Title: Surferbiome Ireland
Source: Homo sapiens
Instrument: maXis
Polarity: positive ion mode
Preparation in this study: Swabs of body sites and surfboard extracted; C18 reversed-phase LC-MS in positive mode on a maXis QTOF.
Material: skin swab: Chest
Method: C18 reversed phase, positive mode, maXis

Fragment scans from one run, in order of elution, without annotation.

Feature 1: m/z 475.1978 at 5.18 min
85.066, 26
99.045, 17
105.032, 24
107.084, 26
117.091, 45
123.082, 21
149.022, 40
149.060, 100
155.114, 17
163.075, 77
164.086, 23
171.109, 18
193.086, 50
195.117, 19
209.115, 17
317.173, 21
414.158, 17
415.185, 17
429.335, 27
438.315, 18
462.417, 18
473.318, 21

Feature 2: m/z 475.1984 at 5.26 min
97.098, 36
100.039, 36
149.023, 54
149.056, 82
161.096, 43
163.074, 100
189.130, 50
221.113, 54
233.032, 37
234.083, 57
237.146, 44
262.109, 49
263.153, 38
267.118, 43
291.154, 50
299.217, 39
358.032, 38
443.269, 46
455.279, 39
455.309, 37
459.347, 38
473.277, 55

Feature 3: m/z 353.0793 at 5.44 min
81.073, 35
103.076, 58
132.087, 26
135.120, 39
159.119, 53
161.126, 30
165.087, 25
184.072, 25
203.029, 25
214.068, 33
220.128, 26
233.223, 26
239.113, 25
253.151, 28
262.235, 25
279.231, 29
293.208, 36
305.130, 31
317.219, 27
319.177, 28
336.261, 28
353.075, 100

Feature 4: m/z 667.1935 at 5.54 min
173.100, 5
209.118, 5
225.112, 5
251.156, 6
285.068, 5
334.097, 8
337.106, 14
338.103, 6
351.217, 5
353.079, 100
354.079, 25
355.075, 13
355.215, 13
359.184, 5
373.227, 12
391.233, 5
439.206, 5
598.371, 5
614.397, 7
633.379, 5
635.406, 6
665.402, 8

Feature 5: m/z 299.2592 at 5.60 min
109.101, 76
119.017, 42
121.102, 43
123.119, 60
125.093, 44
127.109, 41
133.103, 86
143.112, 54
151.150, 48
155.148, 40
183.137, 48
193.159, 42
225.186, 39
236.214, 43
237.107, 42
238.170, 40
253.192, 41
257.252, 63
281.244, 100
282.254, 40
282.279, 58
283.282, 48

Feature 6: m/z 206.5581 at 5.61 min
84.061, 48
97.089, 54
98.069, 37
105.033, 100
106.040, 35
118.842, 52
121.064, 50
126.016, 28
136.113, 43
164.064, 35
165.113, 49
166.102, 39
174.027, 49
179.004, 75
182.960, 44
185.049, 50
189.081, 55
190.165, 24
195.049, 37
195.106, 25
197.014, 68
197.041, 42

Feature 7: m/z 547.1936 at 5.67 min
107.084, 4
117.054, 4
149.057, 5
155.107, 4
160.962, 4
170.110, 5
171.099, 5
228.127, 6
233.078, 18
295.214, 4
302.202, 4
334.281, 4
335.224, 4
337.105, 100
337.230, 5
338.106, 14
339.098, 5
340.112, 5
382.310, 4
391.243, 6
499.237, 5
545.306, 10

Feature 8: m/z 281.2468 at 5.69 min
83.085, 35
93.071, 37
95.085, 41
97.100, 35
111.080, 47
111.116, 89
121.100, 34
125.095, 38
125.133, 38
137.098, 34
139.113, 39
145.099, 34
161.132, 62
163.143, 63
171.138, 34
191.142, 39
219.205, 35
245.109, 36
263.236, 49
264.252, 41
265.101, 39
281.245, 100

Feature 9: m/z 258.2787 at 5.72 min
85.099, 12
95.083, 14
97.100, 12
99.041, 16
107.086, 15
109.101, 13
123.078, 13
123.115, 26
125.095, 13
139.839, 17
159.121, 12
161.136, 13
164.077, 14
179.108, 14
203.178, 25
221.193, 16
222.120, 16
222.188, 12
223.134, 16
239.158, 13
256.295, 13
258.278, 100

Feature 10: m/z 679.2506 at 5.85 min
98.061, 5
143.110, 6
147.079, 5
155.073, 5
169.134, 5
179.108, 5
184.070, 7
221.134, 4
227.138, 4
319.194, 7
337.105, 63
338.104, 7
347.176, 5
363.245, 6
365.136, 100
366.141, 23
367.149, 6
618.281, 5
627.399, 5
644.421, 5
659.382, 6
677.367, 17

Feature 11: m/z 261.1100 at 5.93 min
97.061, 10
119.047, 8
125.100, 8
149.094, 7
149.133, 7
171.083, 7
177.089, 6
179.004, 9
181.029, 9
184.098, 5
207.142, 9
207.205, 6
209.156, 8
228.172, 4
242.128, 9
243.209, 5
245.135, 6
259.311, 2
261.112, 100

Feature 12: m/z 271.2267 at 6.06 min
95.087, 17
97.102, 26
107.085, 10
109.101, 14
111.122, 10
113.092, 10
119.090, 13
123.083, 10
125.096, 12
133.099, 11
134.105, 11
135.101, 10
135.121, 10
137.138, 13
141.122, 10
155.145, 10
183.140, 11
205.215, 12
217.198, 20
225.223, 10
253.217, 12
271.229, 100

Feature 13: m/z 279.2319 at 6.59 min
79.054, 46
83.090, 44
95.084, 71
97.105, 41
109.103, 33
121.100, 42
123.118, 34
135.081, 37
139.074, 37
147.125, 34
149.021, 50
149.129, 36
153.125, 45
167.146, 73
175.143, 40
181.120, 40
233.132, 34
233.226, 100
235.143, 46
243.210, 33
261.223, 46
279.235, 68

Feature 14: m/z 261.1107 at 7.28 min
92.021, 1
149.964, 13
183.115, 4
184.107, 10
189.880, 11
207.134, 11
217.101, 12
225.149, 7
243.155, 12
243.226, 10
244.239, 15
245.234, 11
247.002, 7
261.110, 100

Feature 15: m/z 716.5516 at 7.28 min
131.071, 16
133.086, 16
134.089, 17
154.038, 17
177.116, 20
184.072, 16
191.068, 17
213.104, 17
265.173, 17
279.191, 28
337.102, 21
385.273, 16
388.225, 16
401.237, 25
463.302, 20
642.445, 21
669.688, 20
700.551, 17
713.463, 30
714.478, 24
714.536, 22
716.548, 100

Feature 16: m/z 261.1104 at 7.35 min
101.058, 3
108.920, 16
149.009, 3
155.108, 9
176.125, 15
205.070, 12
226.120, 10
229.284, 3
233.080, 7
233.129, 12
243.131, 10
243.153, 12
243.265, 8
244.155, 8
261.110, 100

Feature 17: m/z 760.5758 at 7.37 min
89.059, 12
113.141, 16
117.092, 17
133.085, 18
173.102, 11
259.058, 11
267.161, 11
281.177, 11
337.105, 11
345.239, 12
346.182, 11
377.208, 13
399.213, 15
445.232, 74
449.046, 11
469.406, 12
492.240, 11
574.348, 12
591.380, 12
613.411, 16
758.550, 12
760.573, 100

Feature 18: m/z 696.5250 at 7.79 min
101.062, 3
109.106, 4
133.086, 7
194.172, 4
195.123, 4
223.152, 3
231.245, 3
233.078, 5
309.279, 100
310.282, 25
310.334, 5
311.278, 4
335.283, 4
353.306, 5
382.105, 3
383.213, 3
679.498, 15
680.511, 7
693.471, 7
694.418, 5
694.468, 5
696.527, 64

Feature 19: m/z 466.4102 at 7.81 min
89.061, 4
133.086, 17
139.070, 4
144.065, 5
177.113, 9
181.119, 4
183.201, 5
205.190, 4
225.143, 4
239.150, 20
257.247, 4
324.204, 4
343.314, 4
347.886, 4
409.358, 4
413.342, 4
431.356, 6
449.383, 100
450.387, 30
451.393, 6
454.763, 4
466.411, 19

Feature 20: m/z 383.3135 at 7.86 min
97.061, 29
99.081, 26
109.101, 59
114.092, 25
141.091, 26
143.036, 27
150.135, 28
181.048, 28
183.180, 24
200.159, 37
239.248, 34
267.164, 24
304.304, 26
323.703, 30
338.341, 28
340.323, 27
347.267, 25
351.283, 24
359.181, 24
381.112, 26
381.131, 28
383.312, 100

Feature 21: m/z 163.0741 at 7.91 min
94.983, 3
102.969, 20
105.036, 52
121.014, 26
163.075, 100

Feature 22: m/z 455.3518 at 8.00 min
95.085, 77
109.101, 44
131.084, 44
136.113, 49
149.092, 43
155.103, 52
163.111, 51
185.133, 49
193.123, 47
238.127, 45
275.157, 50
278.213, 43
285.189, 62
286.123, 44
299.194, 43
305.210, 48
325.284, 100
326.312, 46
379.324, 46
426.789, 51
453.322, 94
453.353, 54

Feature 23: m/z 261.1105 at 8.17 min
119.082, 14
129.136, 1
148.048, 12
153.163, 11
185.937, 11
207.131, 11
227.164, 12
228.172, 10
236.902, 8
245.141, 5
259.113, 14
261.110, 100

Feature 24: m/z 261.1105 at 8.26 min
105.035, 14
107.086, 10
184.099, 14
187.094, 12
192.111, 7
202.149, 13
207.134, 13
209.159, 9
221.108, 17
227.164, 16
261.110, 100

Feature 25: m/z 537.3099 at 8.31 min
80.944, 12
93.891, 13
103.074, 14
143.105, 22
165.087, 13
167.057, 15
177.060, 13
215.017, 14
261.164, 13
281.294, 14
290.788, 15
309.277, 100
310.284, 23
395.877, 12
396.284, 13
439.248, 21
463.144, 16
506.866, 13
534.432, 25
535.400, 26
535.443, 13
537.312, 77

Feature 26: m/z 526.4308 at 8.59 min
95.086, 39
133.090, 66
136.078, 44
163.073, 40
165.105, 39
177.108, 71
189.037, 44
191.112, 39
228.232, 52
293.179, 40
327.203, 87
421.343, 40
490.456, 55
493.369, 42
503.341, 40
507.421, 49
509.403, 100
510.403, 87
511.408, 51
523.404, 54
524.430, 80
526.431, 72

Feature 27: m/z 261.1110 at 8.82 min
97.112, 9
113.067, 8
132.879, 3
144.841, 7
155.108, 8
169.088, 6
188.142, 5
202.036, 8
202.096, 6
204.758, 5
205.102, 5
205.259, 7
207.141, 13
209.156, 10
227.168, 15
245.057, 9
261.114, 100

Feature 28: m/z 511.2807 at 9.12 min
81.030, 7
117.965, 6
133.094, 8
139.114, 7
142.938, 100
144.941, 7
149.128, 7
150.827, 7
160.949, 6
173.078, 6
175.113, 7
271.267, 6
302.099, 6
338.115, 6
365.143, 13
372.168, 6
419.351, 7
461.306, 6
495.398, 6
509.409, 6
509.505, 7
511.278, 20

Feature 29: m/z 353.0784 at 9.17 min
116.116, 28
122.080, 29
125.069, 28
150.976, 22
151.150, 23
152.097, 28
156.995, 21
173.159, 29
215.972, 29
228.178, 23
229.155, 24
230.134, 22
254.135, 21
255.147, 28
267.135, 21
272.152, 26
317.988, 29
334.304, 28
335.197, 22
350.910, 22
351.213, 100
353.077, 22

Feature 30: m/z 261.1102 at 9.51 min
90.977, 6
135.007, 7
153.097, 8
169.108, 6
184.096, 6
227.166, 7
243.119, 14
247.077, 5
261.109, 100

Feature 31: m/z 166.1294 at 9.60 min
77.974, 8
82.042, 8
107.078, 6
108.084, 7
120.104, 17
121.955, 6
123.111, 6
124.111, 47
124.904, 1
125.096, 9
125.116, 8
126.098, 6
148.115, 15
148.893, 5
149.108, 1
166.130, 100

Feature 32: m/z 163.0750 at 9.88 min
105.031, 65
136.080, 31
163.072, 100

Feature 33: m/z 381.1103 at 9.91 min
107.972, 49
158.983, 59
171.005, 48
175.032, 35
175.958, 43
179.086, 48
188.030, 49
195.128, 43
243.943, 41
273.149, 50
277.142, 38
279.829, 29
295.166, 40
296.155, 39
313.998, 34
321.175, 37
335.291, 35
338.155, 32
347.296, 48
363.309, 46
364.314, 36
379.205, 100

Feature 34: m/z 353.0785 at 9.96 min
90.977, 15
188.090, 13
189.114, 17
191.150, 12
208.925, 16
218.926, 16
224.017, 9
230.144, 59
231.151, 11
232.119, 10
234.116, 14
256.183, 13
268.126, 11
273.100, 10
295.888, 12
309.185, 11
334.299, 15
351.063, 10
351.111, 10
351.159, 12
351.212, 12
353.080, 100

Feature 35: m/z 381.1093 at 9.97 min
119.086, 29
125.095, 47
140.072, 33
187.012, 34
191.073, 33
215.099, 39
234.804, 32
234.959, 30
236.874, 39
250.894, 39
250.939, 30
291.945, 33
292.900, 29
309.817, 39
332.212, 28
332.807, 43
338.115, 26
349.797, 45
356.893, 28
360.851, 32
379.211, 28
381.108, 100

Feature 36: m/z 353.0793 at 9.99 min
85.099, 13
89.057, 16
100.119, 14
152.102, 14
178.983, 16
188.923, 12
195.042, 18
210.215, 16
232.923, 14
250.940, 14
266.908, 15
283.091, 13
284.920, 18
295.171, 20
300.919, 17
306.016, 14
306.931, 14
308.948, 18
336.903, 13
337.239, 14
351.221, 25
353.081, 100

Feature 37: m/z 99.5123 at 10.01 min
74.964, 56
77.996, 56
79.997, 89
80.937, 63
87.003, 62
88.002, 100
88.026, 75
89.001, 82
97.008, 64

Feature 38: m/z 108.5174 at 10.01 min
87.004, 45
88.004, 46
89.945, 31
90.946, 74
95.890, 44
96.009, 100
98.014, 42
98.029, 11
99.010, 65
99.034, 35
99.067, 7

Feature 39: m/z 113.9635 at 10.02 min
90.949, 20
102.007, 22
113.964, 100
